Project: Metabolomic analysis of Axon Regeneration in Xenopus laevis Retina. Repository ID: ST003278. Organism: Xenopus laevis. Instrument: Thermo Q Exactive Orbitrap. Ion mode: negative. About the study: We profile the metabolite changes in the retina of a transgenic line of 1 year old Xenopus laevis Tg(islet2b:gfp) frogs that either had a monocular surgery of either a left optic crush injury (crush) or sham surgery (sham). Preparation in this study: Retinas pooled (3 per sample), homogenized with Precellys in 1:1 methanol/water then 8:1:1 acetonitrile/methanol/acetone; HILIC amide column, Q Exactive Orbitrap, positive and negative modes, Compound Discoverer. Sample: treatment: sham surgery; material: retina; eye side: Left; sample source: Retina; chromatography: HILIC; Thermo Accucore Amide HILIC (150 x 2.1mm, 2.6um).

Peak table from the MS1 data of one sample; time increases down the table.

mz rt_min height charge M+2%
87.008 4.02 6.1e3 - -
254.012 4.02 5.8e3 - -
268.182 4.02 5.5e3 - -
87.724 4.02 4.9e3 - -
138.859 4.04 5.5e4 - -
260.141 4.04 5.2e4 1 -
128.959 4.04 4.7e4 - -
246.125 4.04 4.5e4 - -
135.970 4.04 4.2e4 - -
232.109 4.04 3.9e4 1 -
158.846 4.04 3.5e4 - -
391.190 4.04 3.0e4 1 -
170.870 4.04 2.8e4 - -
125.898 4.04 2.7e4 - -
187.860 4.04 2.2e4 - -
221.800 4.04 2.0e4 - -
228.994 4.04 1.8e4 - -
127.896 4.04 1.7e4 - -
172.867 4.04 1.5e4 - -
345.184 4.04 1.5e4 1 -
189.858 4.04 1.5e4 - -
219.091 4.04 1.4e4 - -
145.941 4.04 1.4e4 - -
264.136 4.04 1.4e4 - -
386.075 4.04 1.4e4 - -
298.097 4.04 1.3e4 - -
139.001 4.04 1.2e4 - -
225.796 4.04 1.2e4 - -
305.964 4.04 1.0e4 - -
267.953 4.04 1.0e4 - -
191.000 4.04 9.5e3 - -
336.078 4.04 9.3e3 - -
159.869 4.04 9.1e3 - -
182.896 4.04 8.4e3 - -
314.113 4.04 8.1e3 - -
130.956 4.04 7.9e3 - -
287.152 4.04 7.6e3 - -
307.961 4.04 7.3e3 - -
164.899 4.04 7.3e3 - -
203.947 4.04 6.8e3 - -
158.072 4.04 5.6e3 - -
121.003 4.04 5.1e3 - -
208.988 4.04 5.1e3 - -
131.034 4.04 5.0e3 - -
188.015 4.06 1.2e4 - -
293.176 4.06 1.1e4 - -
261.813 4.06 8.9e3 - -
199.798 4.06 6.7e3 - -
243.755 4.06 5.6e3 - -
287.078 4.06 5.4e3 - -
172.084 4.08 4.5e4 - -
223.849 4.08 2.8e4 - -
102.956 4.08 1.9e4 - -
91.026 4.08 1.6e4 - -
90.994 4.08 1.5e4 - -
91.012 4.08 1.4e4 - -
90.980 4.08 1.4e4 - -
91.008 4.08 1.3e4 - -
256.822 4.08 1.2e4 - -
90.997 4.08 1.1e4 - -
90.996 4.08 1.1e4 - -
157.862 4.08 9.9e3 - -
204.944 4.08 8.8e3 - -
241.758 4.08 8.2e3 - -
270.065 4.08 7.9e3 - -
172.103 4.08 7.9e3 - -
217.860 4.08 7.9e3 - -
172.028 4.08 7.7e3 - -
118.004 4.08 7.7e3 - -
195.803 4.08 7.6e3 - -
140.985 4.08 7.2e3 - -
239.760 4.08 6.1e3 - -
541.335 4.08 5.6e3 - -
789.495 4.08 5.2e3 - -
218.817 4.08 4.8e3 - -
144.991 4.09 3.5e4 - -
208.934 4.09 9.8e3 - -
166.833 4.13 1.0e4 - -
112.987 4.13 6.7e3 - -
557.321 4.13 5.2e3 - -
105.018 4.16 5.4e4 - -
210.071 4.22 1.0e4 - -
138.859 4.23 7.4e4 - -
92.927 4.23 6.3e4 - -
166.017 4.23 6.0e4 - -
199.799 4.23 5.5e4 - -
94.924 4.23 4.5e4 - -
197.801 4.23 4.5e4 - -
102.956 4.23 4.1e4 - -
180.972 4.23 4.0e4 - -
195.804 4.23 3.8e4 - -
137.008 4.23 3.6e4 - -
188.015 4.23 3.4e4 - -
186.002 4.23 3.3e4 - -
70.945 4.23 3.0e4 - -
116.003 4.23 2.8e4 - -
107.993 4.23 2.6e4 - -
107.985 4.23 2.6e4 - -
157.872 4.23 2.2e4 - -
151.025 4.23 2.2e4 - -
199.798 4.23 2.2e4 - -
197.836 4.23 1.9e4 - -
197.778 4.23 1.9e4 - -
197.781 4.23 1.9e4 - -
195.783 4.23 1.8e4 - -
118.000 4.23 1.8e4 - -
195.838 4.23 1.4e4 - -
172.111 4.23 1.4e4 - -
144.034 4.23 1.4e4 - -
316.948 4.23 1.3e4 - -
140.975 4.23 1.2e4 - -
138.920 4.23 1.1e4 - -
293.176 4.23 1.0e4 - -
233.112 4.23 9.8e3 - -
318.088 4.23 9.4e3 - -
109.982 4.23 9.3e3 - -
199.834 4.23 9.1e3 - -
604.300 4.23 8.6e3 - -
303.051 4.23 8.5e3 - -
247.128 4.23 8.4e3 - -
121.003 4.23 8.3e3 - -
603.306 4.23 7.9e3 - -
181.036 4.23 7.9e3 - -
98.024 4.23 7.1e3 - -
166.836 4.23 6.9e3 - -
172.941 4.23 6.1e3 - -
209.841 4.23 6.1e3 - -
184.019 4.23 6.0e3 - -
126.979 4.25 2.1e4 - -
94.989 4.25 2.0e4 - -
181.839 4.25 1.3e4 - -
159.869 4.25 6.6e3 - -
170.833 4.25 6.2e3 - -
530.302 4.27 9.4e3 - -
197.776 4.27 7.7e3 - -
195.814 4.29 4.3e4 - -
879.175 4.29 1.2e4 - -
155.970 4.29 1.2e4 - -
87.008 4.29 8.0e3 - -
329.091 4.29 7.5e3 - -
172.056 4.29 6.7e3 - -
96.986 4.29 6.3e3 - -
860.894 4.29 6.1e3 - -
301.864 4.29 6.1e3 - -
138.019 4.29 5.1e3 - -
199.766 4.29 5.1e3 - -
155.873 4.30 6.8e4 - -
231.932 4.30 4.8e4 - -
258.819 4.30 3.9e4 - -
253.827 4.30 3.3e4 - -
135.970 4.30 3.1e4 - -
206.840 4.30 3.1e4 - -
602.303 4.30 2.6e4 - -
135.075 4.30 2.4e4 - -
108.901 4.30 2.4e4 - -
345.184 4.30 2.1e4 - -
182.022 4.30 2.1e4 - -
305.964 4.30 2.0e4 - -
556.318 4.30 1.6e4 - -
152.002 4.30 1.5e4 - -
105.959 4.30 1.3e4 - -
245.948 4.30 1.3e4 - -
231.071 4.30 9.8e3 - -
498.263 4.30 9.1e3 - -
131.990 4.30 9.1e3 - -
260.816 4.30 9.1e3 - -
131.035 4.30 8.6e3 - -
174.864 4.30 7.7e3 - -
558.315 4.30 5.6e3 - -
254.107 4.30 5.6e3 - -
117.055 4.30 5.5e3 - -
131.034 4.30 5.5e3 - -
156.056 4.32 8.7e4 - -
199.801 4.32 8.4e4 - -
161.849 4.32 8.4e4 - -
148.007 4.32 8.3e4 - -
260.141 4.32 8.3e4 - -
179.840 4.32 8.1e4 - -
125.898 4.32 7.9e4 - -
176.042 4.32 7.8e4 - -
180.899 4.32 7.8e4 - -
172.867 4.32 7.7e4 - -
179.841 4.32 7.6e4 - -
232.109 4.32 7.5e4 - -
421.227 4.32 7.2e4 - -
189.931 4.32 7.2e4 - -
181.837 4.32 6.9e4 - -
246.125 4.32 6.3e4 - -
217.865 4.32 5.6e4 - -
211.831 4.32 5.5e4 - -
209.061 4.32 5.2e4 - -
224.077 4.32 5.2e4 - -
256.822 4.32 5.1e4 - -
128.959 4.32 4.8e4 - -
157.862 4.32 4.7e4 - -
165.843 4.32 4.7e4 - -
499.723 4.32 4.7e4 - -
297.869 4.32 4.2e4 - -
328.128 4.32 4.1e4 - -
299.867 4.32 4.1e4 - -
